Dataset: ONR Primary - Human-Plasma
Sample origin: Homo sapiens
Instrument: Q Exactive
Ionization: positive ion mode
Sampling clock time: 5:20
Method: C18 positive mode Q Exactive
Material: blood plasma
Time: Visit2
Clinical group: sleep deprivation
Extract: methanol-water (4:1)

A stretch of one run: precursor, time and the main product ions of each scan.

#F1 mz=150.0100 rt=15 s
	62.9821   77
	80.9479   16
	82.9449   70
	100.0242   15
	120.0031   100
	128.0193   26
	150.0138   53

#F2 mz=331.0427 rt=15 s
	56.9652   31
	72.9598   5
	80.9479   100
	82.9450   65
	88.9963   3
	96.9216   75
	98.9188   30
	117.0706   3
	125.1070   6
	132.9873   5
	142.0173   8
	144.0333   5
	144.1003   4
	146.0124   5
	162.0458   4
	164.0218   10
	172.0281   7
	181.0647   5
	182.0340   5
	190.0382   4
	191.0399   5
	197.0595   4
	199.0757   24
	200.0224   4
	201.0548   7
	214.8926   4
	215.9643   4
	217.0849   14
	225.0546   56
	231.0630   6
	243.0652   61
	261.0773   6
	269.0441   32
	287.0544   73
	305.0647   24
	331.0475   55

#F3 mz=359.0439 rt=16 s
	62.9821   9
	96.9216   2
	132.0031   11
	134.0187   5
	138.0525   6
	146.0188   5
	160.0344   3
	175.0455   2
	189.0610   2
	199.9904   20
	204.0242   15
	226.0059   4
	243.0333   2
	255.0325   9
	257.0482   8
	269.0480   60
	270.0518   2
	271.0631   2
	283.0275   2
	287.0584   18
	301.0376   14
	315.0536   5
	359.0436   100

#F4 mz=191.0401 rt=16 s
	62.9821   5
	80.9478   2
	84.0807   1
	173.0296   23
	174.0136   1
	174.1482   1
	191.0401   100

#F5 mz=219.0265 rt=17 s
	62.9821   8
	80.9480   6
	82.9450   100
	84.9597   6
	85.0284   28
	90.9766   23
	98.9753   15
	116.9859   19
	134.9962   10
	159.0507   33
	159.0648   5
	162.0499   6
	172.9521   8
	177.0607   32

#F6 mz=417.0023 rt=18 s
	80.9479   4
	199.9903   33
	255.0327   10
	269.0485   7
	337.0353   6
	359.0433   7
	381.0254   100
	382.0286   6

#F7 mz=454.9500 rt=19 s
	80.9479   40
	96.9215   7
	396.9908   100
	418.9809   29
	454.9500   8

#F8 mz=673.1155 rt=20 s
	199.9910   7
	203.0759   7
	204.0232   11
	279.0559   6
	315.0791   70
	337.0616   100
	381.0253   32

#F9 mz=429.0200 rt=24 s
	56.9652   6
	199.0753   4
	225.0542   26
	243.0650   35
	261.0746   7
	269.0441   14
	287.0546   52
	305.0656   20
	331.0445   100

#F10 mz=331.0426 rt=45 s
	56.9652   40
	72.9599   6
	125.1073   4
	128.0019   4
	130.0175   4
	144.0334   4
	156.0322   5
	162.0442   3
	164.0227   12
	172.0282   5
	174.0434   3
	181.0637   3
	183.0445   4
	197.0586   3
	199.0391   3
	199.0751   27
	200.0240   4
	201.0540   5
	217.0859   14
	218.0333   3
	225.0546   61
	231.0650   3
	243.0650   64
	251.0331   4
	261.0754   13
	269.0444   42
	287.0543   100
	288.0584   5
	305.0645   31
	331.0461   55

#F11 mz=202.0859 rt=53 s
	156.0810   17
	157.0761   6
	184.0756   100
	202.0857   43

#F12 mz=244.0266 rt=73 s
	83.0493   10
	85.0284   100
	130.1524   6
	185.0802   29

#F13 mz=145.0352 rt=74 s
	84.9597   21
	97.0077   9
	102.9704   5
	118.0649   19
	122.0191   100

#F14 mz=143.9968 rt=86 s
	84.9597   100
	97.0075   14
	102.9702   27
	120.0235   47
	120.9808   11
	122.0192   40

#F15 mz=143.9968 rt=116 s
	78.9973   4
	84.9597   100
	97.0075   24
	102.0128   4
	102.9702   24
	120.0235   53
	120.9807   13
	122.0191   44

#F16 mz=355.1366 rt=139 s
	51.9357   5
	96.1135   6
	134.9258   7
	190.1223   43
	295.1170   7
	331.8972   7
	355.1360   100

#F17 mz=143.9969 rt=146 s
	78.9973   4
	84.9597   100
	97.0075   26
	102.9702   25
	120.0236   77
	120.9808   13
	122.0192   70

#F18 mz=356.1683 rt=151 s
	105.8585   3
	163.9348   4
	261.2083   4
	275.3343   4
	356.1696   100

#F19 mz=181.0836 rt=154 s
	56.9651   73
	97.0168   6
	97.9913   28
	98.9615   9
	116.0016   28
	116.9721   100
	125.8749   5
	134.0120   24
	139.9890   18
	140.0680   12
	140.9509   15
	148.9612   10
	156.9983   7
	181.0844   10

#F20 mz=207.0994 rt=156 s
	84.9598   100
	102.9702   26
	104.1210   3
	120.9809   5
	125.9861   4
	143.9962   30
	146.0709   4
	207.0992   53

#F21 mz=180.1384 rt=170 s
	56.9653   100
	97.9914   41
	116.0019   42
	116.9719   28
	134.0126   30
	139.9877   9
	148.9624   3
	166.0776   7
	180.1380   40

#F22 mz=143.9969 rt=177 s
	60.9581   5
	84.9598   100
	97.0076   26
	102.0130   5
	102.9703   26
	120.0235   66
	120.9809   12
	122.0192   79

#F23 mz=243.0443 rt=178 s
	56.9651   5
	118.0230   3
	179.0016   17
	197.0120   100
	215.0227   36

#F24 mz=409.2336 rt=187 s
	69.0450   83
	135.1177   8
	202.0178   5
	263.1758   7
	354.7153   6
	409.2329   100

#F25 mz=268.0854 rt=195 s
	57.9530   6
	114.0197   6
	227.0593   40
	245.0698   100
	263.0795   38

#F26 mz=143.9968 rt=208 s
	56.9651   4
	60.9580   8
	78.9971   3
	79.0179   16
	84.9597   100
	88.0232   12
	97.0075   31
	102.9702   20
	120.0236   68
	120.9807   8
	121.9662   6
	122.0191   93

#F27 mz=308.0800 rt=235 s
	262.2164   5
	267.0533   40
	285.0643   24
	290.2109   100

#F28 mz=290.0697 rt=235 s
	56.9652   12
	85.0284   5
	143.0490   4
	201.0544   45
	249.0431   4
	252.0295   3
	267.0536   100
	285.0641   72

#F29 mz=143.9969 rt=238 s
	56.9652   4
	60.9580   10
	79.0179   31
	84.9598   82
	88.0231   17
	97.0076   26
	102.9701   23
	120.0234   54
	120.9808   10
	121.9660   10
	122.0191   100

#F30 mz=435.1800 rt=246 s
	95.0867   5
	104.0322   5
	118.1071   5
	435.1751   100

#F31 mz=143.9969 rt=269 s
	56.9653   14
	60.9581   17
	70.0130   8
	79.0181   59
	84.9598   97
	88.0232   39
	97.0077   26
	102.9703   21
	120.0235   46
	121.9657   16
	122.0191   100

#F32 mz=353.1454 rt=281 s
	73.9588   4
	80.9479   6
	91.0543   22
	284.9228   5
	353.1456   100

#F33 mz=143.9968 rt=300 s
	60.9582   12
	62.9295   20
	79.0181   16
	84.9598   61
	88.0232   9
	97.0076   14
	102.9703   13
	103.9555   8
	120.0236   30
	120.9651   13
	120.9810   4
	121.9661   100
	122.0193   55

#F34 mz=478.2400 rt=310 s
	57.0339   5
	79.8915   5
	83.9939   5
	117.0545   100
	173.0962   13
	175.8386   5
	176.7894   6
	242.0621   6
	280.0145   7

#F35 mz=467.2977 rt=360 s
	85.0974   2
	87.1192   3
	118.1283   3
	460.3654   3
	467.2973   100

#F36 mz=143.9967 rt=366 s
	56.9652   9
	60.9581   12
	62.9294   18
	70.0128   8
	79.0180   92
	84.9597   49
	88.0231   52
	97.0076   8
	102.9701   9
	103.9555   13
	120.0233   4
	120.9648   11
	120.9804   3
	121.9661   100
	122.0191   32

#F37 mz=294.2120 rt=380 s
	81.0699   27
	86.8706   15
	90.9764   29
	95.0855   26
	198.9307   16
	224.9893   13
	226.8436   15
	249.9948   16
	294.2121   100

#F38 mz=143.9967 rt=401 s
	56.9652   14
	60.9580   6
	62.9295   22
	70.0128   6
	79.0180   87
	84.9597   36
	88.0232   70
	97.0073   3
	102.9700   4
	103.9555   11
	120.0237   6
	120.9649   19
	121.9660   100
	122.0193   10

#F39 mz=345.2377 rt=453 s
	62.9821   100
	70.0655   7
	72.9373   6
	88.9524   7
	112.0993   40
	112.1252   5
	242.1007   6
	302.0181   9
	333.3839   7
	345.2368   31

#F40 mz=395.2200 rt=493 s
	55.0451   4
	60.0903   5
	116.9716   41
	116.9843   22
	131.0002   25
	140.0000   6
	143.0000   18
	145.0157   26
	151.1416   5
	157.0153   8
	158.9950   38
	167.0360   7
	170.9947   23
	173.0105   70
	174.9896   85
	177.0053   39
	181.0516   19
	185.0106   19
	185.0463   5
	187.0261   22
	189.0053   71
	191.0211   25
	195.0674   11
	199.0265   11
	203.0212   23
	209.0838   20
	213.0420   8
	313.1664   38
	328.1638   6
	330.1825   10
	331.1772   100
	332.1789   10
	333.8915   5
	349.1879   55
	367.1986   8
